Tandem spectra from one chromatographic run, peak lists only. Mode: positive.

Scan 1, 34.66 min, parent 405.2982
127.1375 24
141.1282 42
148.9966 25
208.1266 15
247.0847 61
261.1857 54
265.2596 11
275.0989 38
283.2458 13
289.1860 100
307.3248 17
322.1690 41
387.3762 60
388.3848 95

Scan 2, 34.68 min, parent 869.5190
207.9727 7
386.4212 37
387.3558 17
484.2807 7
696.5619 8
697.7084 9
711.4875 8
715.6978 11
771.7628 11
784.5746 17
810.5581 20
833.6908 12
851.6393 100
861.0763 13

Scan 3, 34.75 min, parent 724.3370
341.3409 7
580.6027 6
583.4879 9
600.4479 9
625.5885 100
626.3751 24
627.4137 7
635.5488 7
665.3870 10
679.4924 12
681.4204 9
705.1296 6
706.5718 14
707.4598 6

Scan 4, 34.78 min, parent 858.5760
184.0505 11
207.9691 9
341.4081 4
362.2713 4
509.2315 4
524.4443 9
592.4823 4
673.6509 48
760.6024 5
771.6152 27
800.4963 4
822.6204 17
840.6086 100
841.3652 8

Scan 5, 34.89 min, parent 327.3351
97.1008 5
98.9840 100
109.1019 5
153.0699 10
164.9198 8
165.1472 5
174.9918 16
184.8921 5
188.7739 4
215.0698 9
229.1019 5
233.0347 14
251.0443 9
262.9883 4

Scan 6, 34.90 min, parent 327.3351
133.0942 2
175.0263 5
250.9526 100
253.1757 3
267.1869 4
268.2956 5
281.2694 8
309.2572 15
310.2862 4

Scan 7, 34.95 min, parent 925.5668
287.0077 13
509.2572 31
541.3284 21
567.1644 10
686.3732 20
781.9646 13
784.6454 20
838.4974 32
840.5939 44
865.4749 10
869.9297 16
882.3795 28
907.5037 100
908.6737 21

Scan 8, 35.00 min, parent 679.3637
335.9150 9
423.2875 10
443.3408 9
549.7587 8
581.5861 8
597.2217 9
602.6979 7
603.6191 8
606.3724 12
619.4573 10
621.4075 31
634.6800 12
661.5957 100
662.5099 29

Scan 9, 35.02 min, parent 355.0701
103.0742 12
109.0043 3
175.1489 5
245.1726 4
255.2201 9
266.9463 100
268.1121 4
285.0134 3
299.1422 4
310.2493 3
310.9674 3
319.1371 2
337.3311 10
339.0408 7

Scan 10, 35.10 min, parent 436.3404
98.9839 100
101.8942 6
128.9536 7
149.0228 28
152.9924 5
154.1218 31
155.1270 8
171.1488 37
172.1525 13
203.9092 7
210.9489 14
212.9439 6
251.0452 9
255.7624 6

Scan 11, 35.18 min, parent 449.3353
197.2402 6
287.3537 8
291.1991 8
295.3550 8
330.1696 8
341.2583 12
361.3922 9
362.2133 12
367.0807 6
377.4259 12
389.2443 8
393.1369 25
431.3749 100
432.3260 28

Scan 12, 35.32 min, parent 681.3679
283.3026 20
441.6896 18
471.4394 18
479.2697 23
533.2823 20
538.2638 28
583.5345 34
596.6360 26
621.5474 49
622.5677 46
623.2825 27
635.4959 23
662.6763 34
663.5294 100

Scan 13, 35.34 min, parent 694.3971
184.0021 8
411.3048 9
438.4043 12
551.5883 100
579.7076 12
585.3606 17
596.4193 14
621.3924 70
634.6569 28
637.3843 13
638.5217 19
650.3541 12
659.4123 13
677.5042 13

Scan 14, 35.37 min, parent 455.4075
193.1277 3
223.1395 10
224.0291 4
224.9865 10
241.0095 2
280.1081 9
397.4044 6
398.1383 13
399.1046 100
400.1153 3

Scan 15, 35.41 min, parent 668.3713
223.0509 23
224.0546 16
279.1131 11
280.1165 15
281.1185 7
433.1508 10
434.1562 28
435.1586 20
454.1240 17
455.1263 18
510.1870 24
511.1905 31
622.3115 12
623.3137 100

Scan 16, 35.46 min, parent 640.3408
230.2078 7
295.0340 9
337.4021 11
388.2028 9
433.2077 24
434.2226 30
482.4827 7
523.1697 9
555.1832 7
583.3338 13
584.4255 30
595.5878 5
623.2271 100
623.9661 5

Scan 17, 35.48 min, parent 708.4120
240.1337 39
310.2865 54
312.3053 27
538.4537 21
609.7396 73
610.6979 16
621.3866 16
652.4888 89
686.6067 100

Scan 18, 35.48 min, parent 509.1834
222.9929 13
279.0676 8
397.0930 5
453.0861 100
453.7353 3

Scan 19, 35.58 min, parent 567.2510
271.3026 4
273.2256 4
279.0350 8
307.2677 5
336.2523 17
337.3553 11
377.1328 8
378.1083 9
379.1877 10
437.4833 4
509.3571 4
510.2310 46
511.2311 100
549.8407 5

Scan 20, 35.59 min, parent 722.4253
183.0212 35
298.2748 60
445.6560 43
514.5853 32
579.7166 8
581.6737 54
638.2657 100
665.3142 12
678.1661 21
704.6189 86
705.4156 32

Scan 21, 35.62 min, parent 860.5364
120.9659 6
134.9706 5
170.1490 5
180.1161 6
184.0726 100
185.0757 9
207.9972 36
238.9342 4
246.2904 5
345.9898 5
452.6548 5
612.2784 5
675.5231 14
773.4515 6

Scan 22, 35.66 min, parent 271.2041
71.0873 4
121.1581 4
159.0995 47
191.1301 2
215.2201 100
216.0992 3
243.2296 3
256.2298 6

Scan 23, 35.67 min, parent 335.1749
193.1303 2
205.0331 4
213.2027 4
215.1272 5
223.0881 22
243.2182 39
255.2222 4
271.1570 26
277.0987 6
279.0896 100
281.0905 3
283.2498 3
305.0327 3

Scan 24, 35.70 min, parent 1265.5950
643.2863 34
644.3464 100
645.3801 49
1265.5829 7

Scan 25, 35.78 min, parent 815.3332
184.0728 100
185.0763 11
195.0357 5
276.0283 3
403.2917 3
465.2329 9
505.2201 6
509.2174 4
627.9741 3
728.3732 4

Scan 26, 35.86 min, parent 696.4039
277.1032 11
309.1318 23
339.3219 19
441.0730 24
459.2480 9
483.3660 16
516.6287 25
599.5411 100
611.9554 14
636.6151 44
640.6570 96
654.3633 10
661.6255 32
680.4524 36

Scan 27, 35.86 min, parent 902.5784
184.0730 8
369.1805 16
453.0994 10
465.2331 23
509.1992 14
510.1770 6
531.1822 10
710.4465 6
745.3641 17
793.4564 6
801.4222 50
815.4536 100
816.4432 10
857.4831 10

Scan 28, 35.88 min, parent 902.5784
395.3538 4
501.3319 2
509.3042 4
525.1362 5
574.2637 5
618.2853 14
815.5009 100
816.4968 37
817.7980 7
843.5746 3
846.4102 5
857.5217 27
860.8597 3
884.4541 3

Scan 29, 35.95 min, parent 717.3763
217.1835 22
348.2819 44
368.4331 20
410.8040 22
452.2114 31
621.3827 21
657.4095 25
658.5925 22
659.2932 38
681.7052 72
689.0867 36
690.7292 26
698.7863 30
699.5468 100

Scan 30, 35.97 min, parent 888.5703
361.3552 23
385.3036 24
485.2284 69
486.2831 50
487.3349 8
505.3019 21
509.2234 92
510.2363 100
511.2898 16
801.6499 14
814.5575 7
869.5421 7
870.5522 12
871.6318 17

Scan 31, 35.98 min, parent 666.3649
215.1425 3
223.0515 5
271.2051 8
279.1138 9
335.1762 10
433.1530 6
453.1213 9
509.1844 41
565.2463 12
621.3094 100

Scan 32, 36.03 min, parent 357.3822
102.0728 7
104.1298 7
115.0388 75
128.9527 10
168.0737 6
207.7747 6
242.0041 6
285.0079 28
286.0099 20
287.0063 100
288.0073 17
299.8713 12
319.8605 7
329.3605 6

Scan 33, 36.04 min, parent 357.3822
115.1197 15
245.2594 39
251.0963 10
267.1235 17
268.0239 15
269.0284 100
269.9796 13
274.9596 21
283.2860 8
287.1203 9
299.2249 16
339.2502 17
340.6987 16
342.0183 12

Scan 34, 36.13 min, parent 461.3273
206.0056 6
208.0487 9
266.2583 2
322.2848 37
360.2467 9
378.2385 26
408.3523 2
443.3017 79
444.3274 100
445.5390 2

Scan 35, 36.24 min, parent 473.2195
233.0738 2
413.1680 3
417.1545 100
418.1886 2
455.3526 37
456.2682 5

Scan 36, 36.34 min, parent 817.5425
219.2280 5
576.2982 48
632.2678 100
632.9513 8
640.6616 4
676.6720 10
688.4469 23
689.3147 3
717.5454 3
729.5034 4
730.5521 4
786.4680 3
795.1278 3
799.5118 19

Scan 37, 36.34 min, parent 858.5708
110.0208 5
120.9657 16
184.0727 37
207.9974 100
651.5325 16
673.5143 34
771.4851 7

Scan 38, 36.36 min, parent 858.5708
207.9722 11
402.3182 4
500.5206 4
509.4185 4
651.6097 15
673.6675 100
760.5569 10
770.6152 5
771.5682 47
798.8121 2
799.5643 5
822.6132 6
840.7599 15
858.5795 19

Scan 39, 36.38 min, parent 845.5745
113.9924 3
116.1185 3
163.1108 19
184.0729 14
189.8248 3
198.0763 3
219.1734 100
304.7987 3
370.8274 2
384.9333 3
444.2200 3
504.0189 3
535.1593 3
615.2032 3

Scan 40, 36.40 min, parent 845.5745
219.1405 17
505.4113 11
534.2516 7
576.3110 100
632.3411 59
633.1160 7
721.6250 14
723.5457 7
758.5200 9
785.7316 11
786.5125 35
802.8837 14
809.5360 10
827.6213 55

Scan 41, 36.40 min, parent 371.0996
111.0439 4
116.9678 31
118.9835 4
129.0543 4
149.0447 3
195.0356 100
266.9987 5
268.9497 7
268.9765 3
285.0091 72
299.0611 5
310.9969 4
311.2920 4
355.0691 18

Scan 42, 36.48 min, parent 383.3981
133.0227 3
185.1189 3
195.0698 4
229.1262 3
237.0595 3
247.2439 13
257.2049 6
261.3089 3
311.3240 6
338.3298 8
355.2551 3
365.4071 32
366.1845 5
383.3963 100

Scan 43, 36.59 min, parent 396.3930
205.1776 10
222.9125 100
226.1920 12
244.1383 15
261.1423 20
280.1276 19
292.1356 13
307.3475 14
311.0702 82
325.2133 18
336.0794 20
367.2427 25
378.3427 62
379.2078 36

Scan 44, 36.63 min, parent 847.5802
219.2024 20
388.2110 11
494.2148 66
577.3962 11
578.3643 23
634.4361 25
662.7368 54
690.5577 13
706.6544 17
725.5778 12
749.5275 11
787.4862 11
788.5509 100
829.6511 34

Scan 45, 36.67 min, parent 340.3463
213.2471 2
227.2353 2
242.2498 3
256.2484 3
270.3040 3
284.3227 3
303.3530 4
305.3152 43
322.3206 6
323.3465 100
340.3455 15

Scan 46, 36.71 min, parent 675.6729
279.1772 41
339.2318 29
341.2451 49
367.2459 31
435.2809 25
441.3210 24
448.2572 38
524.1299 59
569.5119 30
577.3536 26
591.3108 25
614.4389 30
619.0400 30
657.5211 100

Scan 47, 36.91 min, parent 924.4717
124.9373 14
142.9478 10
509.2034 100
735.4944 4
837.4430 34

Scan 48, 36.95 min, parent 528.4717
255.2147 24
443.3235 16
465.4107 62
468.4612 26
469.2563 19
470.4799 76
471.3329 13
482.2548 15
483.5685 97
492.4799 23
493.4455 11
509.7543 13
510.4521 85
511.4752 100

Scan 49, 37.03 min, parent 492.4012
270.1807 61
292.2677 5
407.2799 2
429.3414 4
447.3788 100
474.2532 11
475.1660 5

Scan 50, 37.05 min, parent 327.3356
133.0372 2
174.9229 5
207.1899 3
213.1978 2
221.0856 4
245.2191 3
250.9339 100
267.0227 3
268.9392 2
281.2728 12
283.0992 3
285.1447 3
309.2425 14
310.2599 4

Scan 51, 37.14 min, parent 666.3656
199.1686 2
215.1427 3
223.0514 5
271.2052 7
279.1141 10
335.1763 11
433.1528 6
453.1214 8
509.1847 41
565.2466 12
621.3096 100

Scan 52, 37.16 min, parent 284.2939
114.0677 2
150.1490 3
164.1090 3
171.1078 2
178.1808 3
185.1068 3
192.2019 2
213.1497 2
227.1702 2
248.1995 52
249.2250 11
266.2446 100
267.2296 26
284.2982 63

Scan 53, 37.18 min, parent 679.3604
183.9911 18
309.3855 33
479.3578 34
485.3863 18
521.4404 40
571.1686 19
581.5233 30
589.4025 32
590.5985 20
619.3655 40
623.1964 34
644.7581 19
661.5646 25
662.5240 100

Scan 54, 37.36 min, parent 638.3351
94.0691 5
171.8768 5
283.2598 9
393.0832 16
394.0860 9
424.8037 6
431.1777 12
432.1802 20
446.8455 6
473.2370 6
525.1847 11
526.1802 42
581.2341 15
582.2447 100

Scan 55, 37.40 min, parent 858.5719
110.0209 5
120.9657 19
164.9312 2
184.0724 12
207.9973 100
509.2026 29
531.1837 6
549.1932 6
651.5318 17
673.5139 34
675.4530 2
691.5280 3
760.4269 7
771.4888 4

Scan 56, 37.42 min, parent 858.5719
208.0087 8
500.1350 4
509.2395 25
531.1477 3
651.5759 17
666.3297 2
673.5789 100
674.2606 4
691.6016 5
760.5040 22
771.6642 48
773.7434 2
799.5933 3
840.5540 4

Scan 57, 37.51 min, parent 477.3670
90.0227 70
90.0791 78
95.0703 61
128.9524 100
131.1701 55
226.0430 70
345.0100 70
441.2575 64

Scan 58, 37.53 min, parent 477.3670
197.1229 10
213.0168 8
239.1271 8
305.2144 8
318.1729 10
345.2705 8
374.2896 7
388.8830 10
393.2295 9
395.4752 9
435.4692 14
448.3159 8
459.4233 100
460.3973 46

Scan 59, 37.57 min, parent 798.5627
92.9945 3
146.9817 17
171.8840 3
184.0728 46
187.8644 3
219.1740 7
260.1602 4
270.3028 3
505.3587 4
575.4980 4
579.2660 4
615.4938 100
625.1481 3
739.4802 8

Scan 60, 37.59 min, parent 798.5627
184.0797 4
544.4850 4
580.3718 3
586.5566 3
615.6166 15
655.6833 3
735.0437 4
739.6003 100
740.4719 4
768.8331 3
780.7104 9

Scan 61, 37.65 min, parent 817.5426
308.2491 10
457.3400 36
465.2197 9
481.2197 100
514.2668 13
652.1507 13
676.6249 13
716.6847 10
719.4252 15
730.5151 20
757.7281 12
781.5470 9
785.6821 12
799.5049 26

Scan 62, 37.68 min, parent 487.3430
206.0610 3
208.0450 6
292.2769 2
348.3052 31
349.3615 4
386.2636 9
404.2414 21
405.2912 2
469.3653 63
470.3192 100
471.3239 19

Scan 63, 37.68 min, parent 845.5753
163.1110 41
184.0729 7
219.1735 100
277.7670 3
346.1758 8
364.1848 20
470.2275 10
559.4565 3
564.0651 3
658.3004 3
662.4821 8
672.1667 3
726.1351 3
746.8769 3

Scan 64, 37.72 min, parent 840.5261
341.3563 13
588.4703 9
604.4041 7
606.5375 39
622.3130 14
655.7437 17
663.5771 10
681.6353 20
699.6171 16
753.6837 7
779.5530 18
804.7434 7
822.5234 100
840.5190 57

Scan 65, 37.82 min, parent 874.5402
429.5200 7
473.5221 6
592.1830 6
672.4485 7
689.4874 100
694.5149 5
763.4684 7
787.4983 33
788.4071 8
802.5360 9
815.4938 19
821.3829 7
831.5422 7
856.5577 54

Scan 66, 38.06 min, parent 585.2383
211.1351 22
339.9568 14
566.6030 3
568.1033 100
568.7605 3

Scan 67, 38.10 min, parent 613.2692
201.1350 8
239.2292 22
293.3548 46
297.2902 16
357.1985 18
374.0324 14
476.5577 52
481.2535 17
515.3813 9
531.4318 20
557.4485 14
569.1959 30
577.4209 27
595.5907 100

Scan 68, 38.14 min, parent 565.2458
307.0735 2
335.1714 3
363.1956 6
371.1439 5
436.4369 3
453.3460 4
479.5230 2
505.4579 3
509.2207 100
510.0931 3
535.2819 8
547.4982 8
548.3279 5

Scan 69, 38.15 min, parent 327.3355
95.0854 5
98.9839 100
137.0248 4
139.0443 4
153.0694 10
164.9204 7
174.9915 19
176.8466 3
215.0698 5
217.9195 4
233.0358 16
251.0470 6
258.8482 3
260.7850 4

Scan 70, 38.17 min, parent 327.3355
133.1254 5
175.2011 7
179.1696 3
196.1553 3
233.2892 2
250.9734 100
253.2117 7
267.2672 15
269.2652 4
270.2668 3
281.3340 29
285.2452 4
309.2520 11
310.1530 3

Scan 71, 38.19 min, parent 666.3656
215.1429 3
223.0515 4
271.2048 6
279.1140 10
335.1757 10
433.1531 6
453.1211 8
509.1840 40
565.2462 17
621.3089 100

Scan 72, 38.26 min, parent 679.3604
271.1984 36
341.3927 38
381.2699 22
546.5571 23
594.4637 46
598.5626 18
620.6185 44
621.5548 21
631.4169 21
635.3665 22
656.3581 38
660.6565 51
661.5723 100
662.7826 45

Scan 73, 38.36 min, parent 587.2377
211.2267 12
212.1964 9
213.2171 5
339.9594 4
341.0217 5
342.0770 12
529.1416 2
568.4413 3
569.4557 33
570.3508 100

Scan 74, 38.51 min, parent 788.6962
184.0161 13
433.4299 4
435.3690 100
449.3837 4
603.5958 11
645.4828 2
647.5342 15
690.5765 4
712.6024 6
725.5403 2
730.7462 6
745.5074 3
770.5854 8
779.8859 2

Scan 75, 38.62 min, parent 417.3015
170.0894 10
206.0383 29
212.1940 4
214.2578 3
278.3463 3
334.2245 54
399.3828 2
400.3242 100

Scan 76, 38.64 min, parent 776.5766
184.1117 12
678.6505 3
758.6011 100

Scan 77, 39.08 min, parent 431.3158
98.9840 100
170.0957 3
206.0726 9
208.9524 28
210.9494 13
292.2994 2
320.9186 4
348.2441 17
361.0232 3
414.2911 15
431.3170 23

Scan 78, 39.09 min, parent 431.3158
125.0572 2
205.8994 4
208.9024 9
210.9209 7
289.1454 3
307.2683 2
318.8627 57
320.8963 100
321.9073 2
343.0659 4
348.2569 10
375.2153 3
413.2231 5
414.3600 18

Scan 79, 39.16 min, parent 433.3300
98.9840 100
208.9525 21
210.9495 28
212.9465 4
320.9181 5
322.9148 4
350.2408 4
416.2877 4

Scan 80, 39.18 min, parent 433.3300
141.1043 4
208.9084 7
210.9176 9
275.1575 5
293.0792 5
307.2132 3
318.8747 10
320.8730 100
321.9560 5
322.8609 79
350.2438 2
415.4025 3
416.3606 7

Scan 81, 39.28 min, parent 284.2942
150.1869 2
171.1929 2
199.2251 3
213.2255 3
248.2508 59
249.2284 12
265.2719 4
266.2517 100
267.2319 24
284.2920 60

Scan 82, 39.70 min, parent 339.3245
95.0853 100
97.1010 52
109.1009 71
111.1166 29
123.1165 43
125.1322 5
135.1165 5
137.1321 17
151.1476 6
165.1632 4
249.2571 8
267.2674 25
285.2778 37
339.3227 55

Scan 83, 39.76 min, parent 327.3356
98.9839 100
133.0851 5
164.9203 8
174.9918 40
190.9114 4
194.2413 5
203.2295 5
215.9563 5
229.1038 4
233.0354 6
250.9998 5
296.9965 5

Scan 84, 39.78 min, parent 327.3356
139.0768 2
175.0882 3
183.1556 5
222.1231 3
245.1799 3
250.9917 100
252.0332 2
253.2943 2
263.2683 5
267.1821 6
281.1746 15
282.1374 4
309.1530 13
310.3017 3

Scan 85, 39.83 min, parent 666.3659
215.1419 3
223.0514 5
271.2051 10
279.1139 10
335.1756 11
433.1512 6
453.1214 8
509.1842 41
565.2465 14
621.3090 100

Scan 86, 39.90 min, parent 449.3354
155.0209 25
185.1446 12
214.2632 12
284.9536 21
291.2984 26
330.1814 13
340.2870 12
361.1508 11
393.2983 22
399.0498 15
413.3570 20
431.4491 100
432.3960 47
433.2114 29

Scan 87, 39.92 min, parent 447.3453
141.0717 36
208.0068 10
223.8911 8
289.1117 47
305.3319 6
307.2428 13
343.0462 7
364.3721 15
387.0775 8
389.1960 7
391.3673 29
429.3717 60
430.4674 59
431.1964 100

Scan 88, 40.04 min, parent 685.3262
280.9542 4
341.0242 10
342.0134 13
355.0931 23
356.1059 23
372.1723 4
405.3400 4
429.0840 50
430.0427 100
430.6838 7
501.5170 5
523.3596 5
667.6626 21
668.5735 6

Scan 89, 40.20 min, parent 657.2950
274.1514 36
292.0401 100
454.2180 28
552.3904 17
572.2434 27
575.2353 17
597.4527 32
601.6245 16
614.4469 24
622.3246 88
625.5723 15
638.6965 17
639.5848 23
640.3026 95

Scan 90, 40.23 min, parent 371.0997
116.9677 22
195.0355 92
266.9981 7
268.9486 6
268.9775 4
281.0518 4
285.0088 100
299.0603 4
310.9951 6
311.2939 5
329.0076 5
339.3250 31
340.3279 8
355.0690 49

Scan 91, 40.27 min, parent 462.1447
125.0150 42
163.0303 4
179.0617 58
189.0459 3
207.0565 55
220.0882 26
236.2367 3
254.2471 25
256.2627 100
359.0272 2
444.3009 15

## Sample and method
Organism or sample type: Mus musculus
MS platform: LTQ Orbitrap Velos
Preparation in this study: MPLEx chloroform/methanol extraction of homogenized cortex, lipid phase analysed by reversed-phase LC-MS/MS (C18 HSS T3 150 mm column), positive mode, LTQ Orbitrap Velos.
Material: brain cortex
Extract: MPLEx chloroform/methanol, lipid phase
Strain: C57BL/6J
Time: 2 days
Method: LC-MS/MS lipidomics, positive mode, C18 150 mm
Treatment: mock (PBS)
Project: Mouse cortex lipidome response to West Nile Virus
